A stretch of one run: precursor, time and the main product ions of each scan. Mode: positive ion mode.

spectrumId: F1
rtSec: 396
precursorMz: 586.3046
mz_values: [86.094, 104.113, 146.984, 246.963, 291.980, 313.277, 332.048, 459.177, 459.242, 460.209, 460.260, 518.319, 519.336]
intensity_values: [9, 37, 23, 7, 6, 6, 7, 7, 100, 5, 16, 18, 12]

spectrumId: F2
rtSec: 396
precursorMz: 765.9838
mz_values: [104.111, 104.135, 184.075, 205.116, 261.176, 339.284, 459.250, 460.256, 496.336, 510.350, 518.318, 519.320, 520.316, 521.332, 613.155]
intensity_values: [34, 4, 18, 4, 4, 4, 9, 9, 7, 4, 100, 39, 6, 4, 4]

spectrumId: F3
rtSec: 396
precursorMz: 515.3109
mz_values: [86.102, 104.111, 146.982, 313.268, 459.246, 460.249]
intensity_values: [2, 35, 5, 5, 100, 5]

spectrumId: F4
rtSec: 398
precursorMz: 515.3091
mz_values: [86.102, 104.111, 146.984, 164.995, 313.272, 415.220, 459.246, 460.244]
intensity_values: [5, 38, 13, 3, 6, 2, 100, 6]

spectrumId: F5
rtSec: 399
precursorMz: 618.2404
mz_values: [81.072, 97.068, 105.990, 135.003, 148.008, 151.080, 184.079, 203.017, 217.078, 226.012, 228.907, 230.015, 236.971, 245.935, 290.011, 299.205, 311.932, 323.921, 346.827, 381.162, 413.256, 413.980, 477.986, 539.994, 546.007, 557.163, 558.164, 559.166]
intensity_values: [27, 40, 27, 37, 31, 26, 75, 27, 27, 43, 28, 26, 28, 32, 70, 33, 32, 26, 29, 30, 27, 39, 77, 100, 29, 65, 33, 34]

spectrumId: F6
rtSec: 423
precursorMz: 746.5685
mz_values: [119.080, 133.098, 135.002, 184.073, 239.132, 414.958, 464.981, 498.250, 524.865, 569.829, 570.088, 603.538, 604.515]
intensity_values: [6, 6, 13, 100, 6, 5, 5, 6, 5, 6, 5, 14, 9]

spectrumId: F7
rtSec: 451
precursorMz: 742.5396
mz_values: [86.103, 109.102, 146.983, 149.137, 184.073, 185.073, 185.128, 237.111, 265.255, 273.059, 293.172, 317.287, 338.288, 441.295, 461.249, 535.508, 560.494, 603.532, 604.556]
intensity_values: [5, 5, 10, 4, 100, 5, 4, 6, 4, 4, 4, 5, 4, 4, 4, 4, 6, 15, 5]

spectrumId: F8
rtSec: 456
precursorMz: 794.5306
mz_values: [115.065, 125.004, 135.006, 146.979, 147.085, 182.087, 184.073, 185.081, 191.021, 234.078, 251.109, 423.210, 427.221, 533.271, 613.469, 735.461, 755.518, 791.381, 794.522]
intensity_values: [4, 5, 14, 5, 4, 4, 100, 12, 4, 4, 4, 4, 4, 4, 5, 6, 4, 4, 7]

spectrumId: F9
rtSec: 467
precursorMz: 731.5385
mz_values: [184.074, 185.078, 376.313, 377.266, 378.270]
intensity_values: [100, 7, 2, 63, 14]

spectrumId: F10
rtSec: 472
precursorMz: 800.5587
mz_values: [98.988, 119.009, 125.003, 137.057, 152.034, 177.100, 184.074, 185.070, 192.133, 200.949, 251.136, 377.263, 378.267, 415.323, 447.281, 448.943, 480.935, 798.545, 800.566]
intensity_values: [4, 4, 6, 4, 4, 5, 100, 5, 4, 4, 4, 27, 15, 4, 4, 4, 4, 7, 5]

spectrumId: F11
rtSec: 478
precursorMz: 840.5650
mz_values: [135.000, 140.071, 146.979, 184.074, 204.087, 333.196, 396.040, 495.723, 651.522, 655.488, 656.494, 658.498, 779.466, 780.473, 781.497, 838.551]
intensity_values: [4, 4, 4, 100, 5, 5, 4, 4, 5, 11, 9, 7, 8, 5, 6, 13]

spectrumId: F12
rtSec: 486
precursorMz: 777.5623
mz_values: [93.071, 135.116, 136.005, 146.984, 149.017, 149.094, 161.145, 164.011, 183.121, 184.072, 185.076, 200.138, 224.027, 227.126, 308.297, 353.273, 381.218, 385.272, 449.280, 463.324, 597.494, 639.565, 773.568]
intensity_values: [5, 10, 5, 25, 4, 5, 5, 11, 5, 100, 10, 5, 5, 4, 5, 5, 5, 8, 4, 5, 8, 5, 5]

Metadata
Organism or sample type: Mus musculus
Acquired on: maXis 4G
Run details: extract: methanol-water (7:3); treatment: taurocholic acid gavage; material: gallbladder
Project: Bile acids gavage experiment
Tags: bile acids, mice
